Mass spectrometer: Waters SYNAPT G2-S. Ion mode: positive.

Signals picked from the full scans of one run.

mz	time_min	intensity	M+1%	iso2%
114.074	12.62	4.7e2	-	-
116.293	12.62	3.9e2	-	-
118.374	12.62	3.7e2	-	-
182.837	12.63	7.9e2	-	-
115.697	12.63	7.6e2	-	-
114.104	12.63	7.6e2	-	-
114.025	12.63	7.3e2	-	-
114.086	12.63	6.6e2	-	-
115.417	12.63	6.3e2	-	-
115.407	12.63	6.3e2	-	-
115.283	12.63	5.4e2	-	-
143.030	12.63	4.5e2	-	-
115.842	12.66	1.0e3	-	-
182.643	12.66	9.8e2	-	-
182.793	12.66	7.6e2	-	-
514.531	12.66	7.2e2	-	-
115.916	12.66	6.7e2	-	-
120.540	12.66	5.7e2	-	-
115.513	12.66	5.0e2	-	-
180.564	12.66	5.0e2	-	-
114.015	12.66	5.0e2	-	-
116.663	12.66	4.4e2	-	-
155.070	12.66	4.0e2	-	-
181.960	12.66	3.6e2	-	-
115.467	12.66	3.5e2	-	-
115.174	12.66	3.4e2	-	-
471.181	12.66	3.2e2	-	-
115.800	12.68	1.3e3	-	-
115.729	12.68	9.1e2	-	-
182.823	12.68	9.1e2	-	-
114.080	12.68	9.0e2	-	-
115.851	12.68	9.0e2	-	-
116.320	12.68	6.6e2	-	-
114.172	12.68	5.6e2	-	-
115.461	12.68	5.6e2	-	-
115.638	12.68	5.6e2	-	-
180.411	12.68	5.0e2	-	-
113.969	12.68	4.4e2	-	-
180.600	12.68	3.4e2	-	-
686.205	12.70	8.8e2	-	-
182.618	12.70	8.1e2	-	-
115.264	12.70	7.9e2	-	-
115.590	12.70	6.1e2	-	-
180.467	12.70	5.9e2	-	-
180.446	12.70	5.4e2	-	-
114.194	12.70	4.0e2	-	-
363.164	12.70	3.5e2	-	-
115.769	12.71	1.2e3	-	-
115.609	12.71	5.9e2	-	-
115.364	12.71	5.3e2	-	-
182.862	12.71	4.5e2	-	-
345.152	12.71	3.7e2	-	-
832.232	12.73	8.9e2	-	-
182.667	12.73	6.8e2	-	-
115.826	12.75	8.3e2	-	-
182.061	12.75	7.3e2	-	-
114.041	12.75	7.1e2	-	-
115.421	12.75	6.7e2	-	-
115.390	12.75	6.1e2	-	-
115.231	12.75	4.5e2	-	-
182.277	12.75	4.1e2	-	-
182.719	12.77	6.5e2	-	-
114.110	12.77	5.1e2	-	-
182.222	12.77	5.1e2	-	-
459.474	12.77	5.0e2	-	-
114.135	12.77	4.6e2	-	-
182.207	12.77	3.6e2	-	-
182.319	12.77	3.2e2	-	-
115.678	12.78	7.9e2	-	-
114.091	12.78	5.5e2	-	-
114.121	12.78	4.9e2	-	-
182.891	12.78	4.4e2	-	-
114.181	12.80	8.1e2	-	-
115.786	12.80	7.9e2	-	-
115.776	12.80	7.5e2	-	-
611.182	12.80	7.4e2	-	-
115.242	12.80	6.1e2	-	-
182.783	12.80	5.9e2	-	-
115.585	12.80	5.3e2	-	-
114.152	12.80	4.3e2	-	-
120.645	12.80	3.8e2	-	-
117.984	12.80	3.3e2	-	-
115.732	12.82	9.1e2	-	-
115.907	12.82	8.3e2	-	-
116.367	12.82	4.0e2	-	-
116.614	12.82	4.0e2	-	-
118.351	12.83	8.8e2	-	-
182.844	12.83	6.1e2	-	-
115.942	12.83	6.1e2	-	-
115.968	12.83	3.6e2	-	-
183.530	12.83	3.4e2	-	-
115.682	12.85	1.2e3	-	-
115.314	12.85	8.3e2	-	-
115.617	12.85	5.9e2	-	-
173.079	12.85	5.1e2	-	-
182.874	12.85	4.8e2	-	-
182.713	12.87	9.1e2	-	-
115.325	12.87	8.4e2	-	-
115.728	12.87	8.4e2	-	-
115.351	12.87	6.4e2	-	-
182.779	12.87	5.8e2	-	-
115.911	12.87	5.1e2	-	-
115.192	12.87	5.1e2	-	-
115.990	12.87	5.0e2	-	-
116.339	12.87	4.5e2	-	-
180.440	12.87	4.1e2	-	-
114.011	12.87	3.9e2	-	-
149.024	12.87	3.5e2	-	-
115.812	12.89	9.3e2	-	-
182.212	12.89	5.3e2	-	-
182.127	12.89	5.1e2	-	-
115.891	12.89	4.9e2	-	-
182.724	12.90	6.7e2	-	-
182.105	12.90	6.5e2	-	-
114.072	12.90	6.4e2	-	-
115.796	12.90	5.6e2	-	-
182.827	12.90	5.3e2	-	-
182.852	12.90	4.3e2	-	-
115.754	12.93	9.2e2	-	-
115.275	12.93	8.2e2	-	-
182.173	12.93	7.8e2	-	-
115.855	12.93	7.7e2	-	-
182.679	12.93	6.5e2	-	-
115.474	12.93	5.6e2	-	-
115.882	12.93	5.0e2	-	-
182.268	12.93	4.7e2	-	-
118.273	12.93	3.6e2	-	-
118.327	12.93	3.3e2	-	-
182.651	12.95	7.3e2	-	-
638.298	12.95	5.6e2	-	-
833.243	12.95	5.2e2	-	-
182.867	12.95	4.4e2	-	-
115.804	12.97	9.0e2	-	-
182.796	12.97	7.4e2	-	-
115.687	12.97	7.1e2	-	-
115.641	12.97	6.1e2	-	-
182.684	12.97	5.8e2	-	-
182.608	12.97	5.3e2	-	-
114.045	12.97	4.1e2	-	-
833.235	12.98	9.3e2	74	-
115.294	12.98	8.7e2	-	-
182.637	12.98	6.3e2	53	-
182.735	12.98	5.9e2	-	-
182.884	12.98	5.7e2	-	-
115.214	12.98	5.0e2	-	-
115.419	12.98	4.2e2	-	-
180.513	12.98	4.2e2	-	-
117.883	12.98	3.6e2	-	-
114.146	12.98	3.5e2	-	-
114.123	13.00	6.5e2	-	-
115.376	13.00	6.4e2	-	-
182.546	13.00	5.3e2	-	-
115.405	13.00	5.2e2	-	-
115.259	13.00	4.6e2	-	-
115.187	13.00	3.9e2	-	-
115.309	13.00	3.9e2	-	-
180.471	13.00	3.7e2	-	-
115.710	13.02	8.5e2	-	-
115.875	13.02	7.3e2	-	-
182.590	13.02	5.4e2	-	-
182.843	13.02	5.2e2	-	-
114.058	13.02	5.0e2	-	-
180.522	13.02	4.3e2	-	-
115.678	13.03	8.6e2	-	-
115.901	13.03	7.4e2	-	-
182.787	13.03	6.9e2	-	-
115.850	13.03	6.7e2	-	-
125.025	13.03	3.6e2	-	-
115.742	13.05	8.0e2	-	-
115.347	13.05	5.0e2	-	-
114.003	13.05	4.0e2	-	-
115.321	13.07	7.5e2	-	-
115.611	13.09	6.8e2	-	-
182.875	13.09	6.8e2	-	-
182.144	13.09	4.4e2	-	-
212.237	13.09	3.5e2	-	-
114.085	13.09	3.5e2	-	-
182.727	13.10	5.6e2	-	-
182.690	13.10	5.3e2	-	-
115.975	13.10	5.1e2	-	-
182.954	13.10	5.0e2	-	-
182.809	13.10	4.8e2	-	-
115.632	13.10	4.6e2	-	-
115.638	13.10	3.8e2	-	-
182.749	13.12	6.9e2	-	-
115.917	13.12	6.7e2	-	-
182.847	13.12	6.4e2	-	-
182.642	13.12	6.1e2	-	-
115.354	13.12	5.7e2	-	-
115.757	13.12	4.9e2	-	-
182.593	13.12	4.8e2	-	-
182.761	13.12	4.5e2	-	-
143.030	13.12	4.2e2	-	-
115.580	13.12	3.9e2	-	-
182.628	13.14	6.3e2	-	-
182.170	13.14	4.3e2	-	-
114.046	13.15	4.4e2	-	-
182.058	13.15	4.2e2	-	-
449.199	13.15	3.8e2	-	-
183.463	13.15	3.4e2	-	-
115.795	13.17	7.6e2	-	-
115.735	13.20	1.2e3	-	-
115.374	13.20	9.6e2	-	-
115.447	13.20	7.5e2	-	-
115.341	13.20	7.2e2	-	-
115.323	13.20	6.5e2	-	-
115.287	13.20	4.9e2	-	-
115.625	13.20	4.3e2	-	-
115.217	13.20	3.9e2	-	-
115.885	13.22	1.1e3	-	-
115.823	13.22	1.0e3	-	-
182.648	13.22	5.8e2	-	-
115.620	13.22	4.5e2	-	-
116.412	13.22	3.5e2	-	-
685.207	13.23	1.0e3	-	-
115.668	13.23	7.9e2	-	-
115.859	13.23	7.5e2	-	-
115.407	13.23	6.3e2	-	-
115.313	13.23	6.1e2	-	-
114.098	13.23	5.7e2	-	-
115.242	13.23	5.5e2	-	-
115.357	13.23	5.4e2	-	-
114.072	13.23	5.0e2	-	-
182.796	13.23	4.0e2	-	-
659.228	13.23	3.9e2	-	-
115.922	13.23	3.7e2	-	-
182.121	13.23	3.7e2	-	-
115.709	13.25	7.1e2	-	-
115.385	13.25	5.9e2	-	-
182.081	13.25	5.5e2	-	-
182.840	13.25	5.2e2	-	-
114.066	13.25	4.7e2	-	-
182.136	13.25	4.4e2	-	-
115.882	13.25	4.1e2	-	-
182.298	13.25	3.4e2	-	-
115.692	13.27	7.8e2	-	-
115.726	13.27	7.6e2	-	-
115.830	13.27	7.4e2	-	-
182.159	13.27	6.3e2	-	-
182.820	13.27	5.0e2	-	-
117.893	13.27	4.7e2	-	-
181.974	13.27	3.5e2	-	-
182.717	13.29	6.8e2	-	-
115.652	13.29	6.8e2	-	-
401.120	13.29	5.7e2	-	-
115.465	13.29	4.6e2	-	-
118.919	13.29	4.5e2	-	-
114.158	13.29	4.2e2	-	-
182.126	13.29	4.1e2	-	-
182.743	13.29	4.1e2	-	-
115.583	13.29	3.8e2	-	-
115.868	13.30	8.3e2	-	-
115.657	13.30	7.5e2	-	-
115.782	13.30	7.2e2	-	-
810.370	13.30	6.0e2	-	-
155.070	13.30	4.0e2	-	-
114.021	13.30	3.3e2	-	-
115.739	13.32	6.8e2	-	-
638.295	13.32	5.7e2	-	-
115.428	13.32	4.0e2	-	-
118.343	13.32	3.8e2	-	-
115.840	13.34	9.1e2	-	-
115.826	13.34	8.0e2	-	-
115.752	13.34	6.3e2	-	-
115.360	13.34	6.2e2	-	-
115.258	13.34	4.5e2	-	-
115.472	13.34	4.1e2	-	-
115.958	13.34	3.8e2	-	-
126.022	13.35	6.1e2	-	-
126.055	13.35	4.7e2	-	-
115.220	13.35	4.6e2	-	-
115.457	13.35	4.2e2	-	-
182.146	13.37	3.8e2	-	-
115.777	13.39	7.1e2	-	-
115.759	13.39	5.8e2	-	-
218.929	13.39	5.3e2	-	-
182.765	13.39	5.2e2	-	-
115.646	13.39	4.2e2	-	-
182.832	13.39	4.1e2	-	-
182.635	13.39	3.8e2	-	-
115.765	13.41	7.6e2	-	-
115.835	13.41	7.0e2	-	-
115.898	13.41	5.9e2	-	-
182.101	13.41	5.6e2	-	-
182.909	13.41	5.1e2	-	-
182.063	13.41	3.7e2	-	-
115.862	13.42	6.9e2	-	-
115.699	13.42	6.8e2	-	-
161.980	13.42	6.8e2	-	-
115.345	13.42	5.3e2	-	-
115.756	13.42	4.8e2	-	-
115.816	13.44	9.1e2	-	-
115.685	13.44	4.8e2	-	-
115.184	13.44	4.1e2	-	-
115.497	13.44	3.3e2	-	-
115.311	13.47	4.9e2	-	-
115.275	13.47	4.2e2	-	-
115.244	13.47	3.7e2	-	-
182.213	13.47	3.6e2	-	-
115.404	13.49	7.8e2	-	-
638.299	13.49	5.1e2	-	-
115.366	13.49	4.0e2	-	-
363.163	13.49	3.3e2	-	-
115.731	13.50	6.9e2	-	-
115.795	13.50	6.8e2	-	-
115.326	13.50	6.5e2	-	-
115.659	13.50	5.2e2	-	-
115.843	13.50	4.8e2	-	-
149.025	13.50	3.4e2	-	-
182.623	13.52	5.0e2	-	-
182.692	13.52	4.4e2	-	-
115.798	13.52	4.3e2	-	-
116.629	13.52	3.6e2	-	-
834.237	13.54	8.0e2	-	-
125.025	13.54	5.8e2	-	-
115.451	13.54	3.6e2	-	-
115.789	13.55	5.3e2	-	-
115.744	13.55	4.5e2	-	-
182.808	13.55	4.3e2	-	-
143.030	13.55	3.7e2	-	-
115.637	13.55	3.5e2	-	-
115.285	13.57	6.1e2	-	-
180.975	13.57	6.1e2	-	-
115.370	13.57	6.1e2	-	-
115.768	13.57	5.7e2	-	-
115.893	13.57	5.2e2	-	-
115.678	13.57	3.4e2	-	-
115.547	13.57	3.4e2	-	-
115.783	13.59	5.8e2	-	-
115.615	13.59	3.3e2	-	-
115.706	13.61	5.7e2	-	-
724.336	13.61	5.2e2	-	-
115.870	13.62	5.4e2	-	-
142.035	13.62	3.4e2	-	-
115.886	13.64	4.1e2	-	-
115.859	13.64	3.7e2	-	-
115.715	13.66	7.0e2	-	-
115.831	13.66	6.5e2	-	-
115.682	13.66	5.0e2	-	-
115.747	13.67	3.7e2	-	-
115.701	13.69	4.1e2	-	-
218.929	13.71	4.0e2	-	-
115.696	13.71	3.5e2	-	-
643.254	13.71	3.4e2	-	-
385.145	13.75	8.8e2	-	-
213.073	13.75	4.4e2	-	-
402.095	13.75	3.4e2	-	-
745.265	13.77	4.6e2	-	-
729.288	13.77	3.3e2	-	-
315.083	13.79	1.7e3	-	-
401.119	13.79	1.4e3	-	-
236.149	13.79	8.8e2	-	-
487.155	13.79	8.3e2	-	-
375.097	13.79	6.8e2	38	-
471.181	13.79	6.1e2	-	-
573.190	13.79	5.9e2	-	-
252.108	13.79	4.2e2	-	-
313.137	13.79	3.9e2	-	-
112.050	13.81	5.3e2	-	-
118.086	13.81	3.6e2	-	-
100.076	13.82	7.7e2	-	-
124.087	13.82	4.0e2	-	-
359.123	13.82	3.9e2	-	-
209.153	13.82	3.2e2	-	-
254.101	13.84	6.9e2	-	-
283.128	13.84	5.7e2	-	-
659.229	13.84	4.8e2	-	-
573.193	13.84	4.5e2	-	-
471.184	13.84	4.0e2	-	-
557.217	13.84	4.0e2	-	-
836.248	13.84	3.4e2	-	-
126.055	13.86	6.0e2	-	-
228.088	13.86	4.4e2	-	-
212.091	13.86	3.6e2	-	-
136.062	13.87	1.4e3	-	-
212.237	13.89	4.8e2	-	-
764.639	13.89	3.7e2	-	-
362.367	13.91	1.2e3	-	-
516.536	13.91	4.7e2	-	-
780.149	13.93	4.2e2	-	-
156.065	13.93	3.5e2	-	-
779.143	13.94	4.7e2	-	-
194.153	13.94	4.3e2	-	-
800.244	13.96	6.4e2	-	-
611.182	13.98	1.2e3	-	-
530.528	13.98	4.2e2	-	-
117.102	13.98	3.4e2	-	-
763.205	14.02	4.7e2	53	-
503.104	14.02	3.5e2	-	-
516.540	14.06	7.6e2	-	-
415.034	14.07	6.8e2	-	-
388.394	14.07	6.1e2	-	-
489.054	14.07	3.2e2	-	-
341.018	14.11	1.2e3	-	-
422.472	14.11	5.7e2	-	-
342.016	14.13	3.6e2	-	-
208.169	14.21	8.5e2	-	-
357.067	14.21	5.5e2	-	-
542.565	14.23	6.4e2	41	-
429.088	14.25	7.5e2	-	-
